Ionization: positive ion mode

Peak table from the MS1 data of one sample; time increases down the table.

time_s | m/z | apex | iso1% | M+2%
4 | 194.153 | 6.9e3 | - | -
4 | 167.012 | 1.6e4 | - | -
6 | 257.979 | 8.0e3 | - | -
11 | 220.023 | 6.8e3 | - | -
12 | 236.073 | 4.2e4 | - | -
16 | 272.933 | 5.3e3 | - | -
16 | 162.007 | 5.2e3 | - | -
16 | 295.119 | 1.4e4 | 13 | 64
16 | 220.023 | 7.1e3 | - | -
17 | 203.223 | 6.6e4 | 10 | -
17 | 265.143 | 8.9e3 | - | -
17 | 305.149 | 7.6e3 | - | -
17 | 265.146 | 8.9e3 | - | -
17 | 146.164 | 2.9e4 | 8 | -
17 | 129.138 | 2.9e4 | 8 | -
17 | 112.111 | 2.2e4 | 8 | -
18 | 215.224 | 1.0e4 | - | -
18 | 145.005 | 8.1e3 | - | -
18 | 257.979 | 2.2e4 | - | -
18 | 274.965 | 8.2e3 | - | -
18 | 241.999 | 7.4e4 | 27 | 29
18 | 223.990 | 4.4e4 | - | -
18 | 123.040 | 4.3e4 | 16 | 14
18 | 260.010 | 3.1e4 | - | -
18 | 112.005 | 2.9e4 | - | -
18 | 111.009 | 2.9e4 | - | -
18 | 187.056 | 2.6e4 | - | -
18 | 245.234 | 2.2e4 | 14 | -
18 | 151.034 | 2.1e4 | 16 | 16
18 | 82.013 | 2.0e4 | - | -
18 | 198.941 | 1.9e4 | - | -
18 | 95.058 | 1.5e4 | 6 | -
18 | 169.045 | 1.5e4 | - | -
18 | 146.029 | 1.4e4 | - | -
18 | 225.988 | 1.4e4 | - | -
18 | 255.942 | 1.4e4 | - | -
18 | 224.989 | 1.2e4 | - | -
18 | 262.007 | 8.8e3 | - | -
18 | 126.997 | 8.7e3 | - | -
18 | 216.950 | 8.4e3 | - | -
18 | 341.103 | 8.0e3 | - | -
18 | 323.093 | 7.8e3 | - | -
18 | 168.565 | 7.3e3 | - | -
18 | 300.076 | 7.2e3 | - | -
18 | 159.560 | 5.4e3 | - | -
19 | 126.102 | 5.3e4 | 6 | -
19 | 147.111 | 6.7e4 | - | -
19 | 84.080 | 2.8e4 | - | -
19 | 191.076 | 4.0e4 | - | -
19 | 404.995 | 3.5e4 | - | -
19 | 304.895 | 2.9e4 | - | -
19 | 236.070 | 2.1e4 | - | -
19 | 459.103 | 1.8e4 | - | -
19 | 436.946 | 1.6e4 | - | -
19 | 169.094 | 1.3e4 | - | -
19 | 440.872 | 7.1e3 | - | -
19 | 327.053 | 6.4e3 | - | -
20 | 374.975 | 7.0e4 | - | -
20 | 320.869 | 5.3e4 | 9 | -
20 | 188.175 | 4.3e4 | - | -
20 | 343.029 | 4.2e4 | - | -
20 | 336.844 | 4.1e4 | - | -
20 | 594.914 | 3.7e4 | - | -
20 | 291.014 | 2.5e4 | - | -
20 | 189.159 | 1.8e4 | - | -
20 | 376.973 | 1.3e4 | - | -
20 | 361.001 | 1.2e4 | - | -
20 | 472.821 | 1.2e4 | - | -
20 | 442.963 | 1.1e4 | - | -
20 | 456.845 | 1.0e4 | 26 | -
20 | 540.809 | 7.9e3 | - | -
20 | 475.077 | 7.7e3 | - | -
20 | 646.923 | 6.9e3 | - | -
20 | 231.988 | 5.6e4 | - | -
20 | 442.800 | 4.9e4 | - | -
20 | 208.884 | 4.6e4 | - | -
20 | 358.836 | 3.8e4 | - | -
20 | 216.014 | 3.7e4 | - | -
20 | 562.802 | 3.5e4 | - | -
20 | 526.760 | 3.4e4 | - | -
20 | 578.777 | 3.2e4 | - | -
20 | 342.862 | 3.1e4 | - | -
20 | 292.846 | 2.9e4 | - | -
20 | 242.926 | 2.6e4 | - | -
20 | 646.763 | 2.6e4 | - | -
20 | 428.822 | 2.6e4 | - | -
20 | 124.922 | 2.4e4 | - | -
20 | 462.866 | 2.3e4 | - | -
20 | 387.008 | 1.7e4 | - | -
20 | 171.148 | 1.6e4 | - | -
20 | 444.798 | 1.6e4 | - | -
20 | 306.988 | 1.4e4 | - | -
20 | 528.761 | 1.3e4 | - | -
20 | 219.083 | 1.3e4 | - | -
20 | 233.987 | 7.1e3 | - | -
20 | 319.019 | 7.1e3 | - | -
20 | 213.074 | 2.4e4 | - | -
20 | 197.101 | 6.0e3 | - | -
21 | 212.850 | 3.9e4 | - | -
21 | 203.931 | 3.2e4 | - | -
21 | 196.877 | 2.8e4 | - | -
21 | 296.066 | 5.0e4 | - | -
21 | 385.002 | 4.6e4 | - | -
21 | 158.092 | 3.7e4 | - | -
21 | 162.955 | 3.6e4 | - | -
21 | 185.959 | 3.4e4 | - | -
21 | 224.026 | 3.3e4 | - | -
21 | 366.905 | 3.3e4 | - | -
21 | 169.985 | 1.8e4 | - | -
21 | 157.108 | 7.1e3 | - | -
21 | 660.909 | 5.1e3 | - | -
21 | 348.933 | 6.8e4 | - | -
21 | 369.028 | 4.8e4 | - | -
21 | 156.076 | 4.3e4 | - | -
21 | 495.931 | 3.5e4 | - | -
21 | 203.052 | 3.3e4 | - | -
21 | 137.070 | 3.1e4 | - | -
21 | 110.071 | 3.1e4 | - | -
21 | 479.958 | 1.8e4 | - | -
21 | 353.053 | 1.6e4 | - | -
21 | 399.148 | 1.6e4 | - | -
21 | 350.930 | 1.5e4 | - | -
21 | 374.096 | 1.2e4 | - | -
21 | 532.003 | 1.2e4 | - | -
21 | 457.974 | 1.1e4 | - | -
21 | 331.071 | 9.5e3 | - | -
21 | 516.025 | 9.0e3 | - | -
21 | 290.145 | 7.8e3 | - | -
21 | 636.917 | 6.3e3 | - | -
21 | 679.000 | 5.4e3 | - | -
22 | 414.003 | 3.2e4 | - | -
22 | 124.999 | 3.1e4 | - | -
22 | 539.027 | 2.8e4 | - | -
22 | 435.990 | 2.4e4 | - | -
22 | 811.045 | 2.0e4 | - | -
22 | 451.967 | 1.5e4 | - | -
22 | 241.032 | 1.4e4 | - | -
22 | 473.944 | 1.2e4 | - | -
22 | 288.984 | 1.1e4 | - | -
22 | 467.962 | 8.7e3 | - | -
22 | 163.972 | 7.1e3 | - | -
22 | 86.095 | 6.9e3 | - | -
22 | 347.036 | 6.5e3 | - | -
22 | 445.997 | 6.4e3 | - | -
22 | 489.918 | 6.2e3 | - | -
22 | 592.980 | 5.5e3 | - | -
22 | 483.948 | 5.2e3 | - | -
22 | 126.020 | 4.0e4 | - | -
22 | 84.043 | 3.2e4 | - | -
22 | 298.995 | 2.8e4 | - | -
22 | 489.118 | 2.8e4 | 15 | -
22 | 159.076 | 2.7e4 | - | -
22 | 283.020 | 2.3e4 | - | -
22 | 102.054 | 1.2e4 | - | -
22 | 386.961 | 9.1e3 | - | -
22 | 511.101 | 9.0e3 | 25 | -
22 | 276.157 | 7.5e3 | - | -
22 | 320.977 | 7.3e3 | - | -
22 | 377.976 | 6.9e3 | - | -
22 | 336.951 | 6.0e3 | - | -
22 | 204.995 | 5.9e3 | - | -
22 | 373.031 | 5.4e3 | - | -
22 | 381.082 | 6.9e4 | 11 | 7
22 | 365.107 | 4.8e4 | 9 | -
22 | 340.019 | 3.0e4 | - | -
22 | 219.047 | 1.3e4 | - | -
22 | 344.087 | 9.1e3 | - | -
22 | 255.065 | 8.1e3 | - | -
22 | 334.036 | 7.1e3 | - | -
22 | 359.924 | 6.8e3 | - | -
22 | 746.214 | 6.7e3 | 28 | -
22 | 409.001 | 6.5e3 | - | -
22 | 80.972 | 5.1e3 | - | -
22 | 335.077 | 5.1e3 | - | -
22 | 114.065 | 1.1e4 | - | -
22 | 262.103 | 9.5e3 | - | -
22 | 730.236 | 5.1e3 | - | -
23 | 90.053 | 4.1e4 | - | -
23 | 146.117 | 4.1e4 | - | -
23 | 427.310 | 4.1e4 | - | -
23 | 543.135 | 3.0e4 | 17 | -
23 | 171.148 | 2.1e4 | - | -
23 | 527.162 | 2.0e4 | - | -
23 | 264.118 | 1.8e4 | - | -
23 | 487.032 | 1.6e4 | - | -
23 | 584.164 | 1.6e4 | 19 | -
23 | 352.063 | 1.2e4 | - | -
23 | 503.008 | 1.1e4 | - | -
23 | 568.188 | 9.3e3 | 26 | -
23 | 369.252 | 8.2e3 | - | -
23 | 590.059 | 7.7e3 | 22 | -
23 | 612.043 | 7.6e3 | - | -
23 | 261.104 | 7.3e3 | - | -
23 | 332.095 | 6.2e3 | - | -
23 | 471.059 | 5.9e3 | - | -
23 | 138.054 | 5.2e3 | - | -
23 | 298.055 | 6.8e4 | - | -
23 | 705.191 | 2.1e4 | 23 | 12
23 | 308.092 | 1.7e4 | - | -
23 | 228.978 | 1.2e4 | - | -
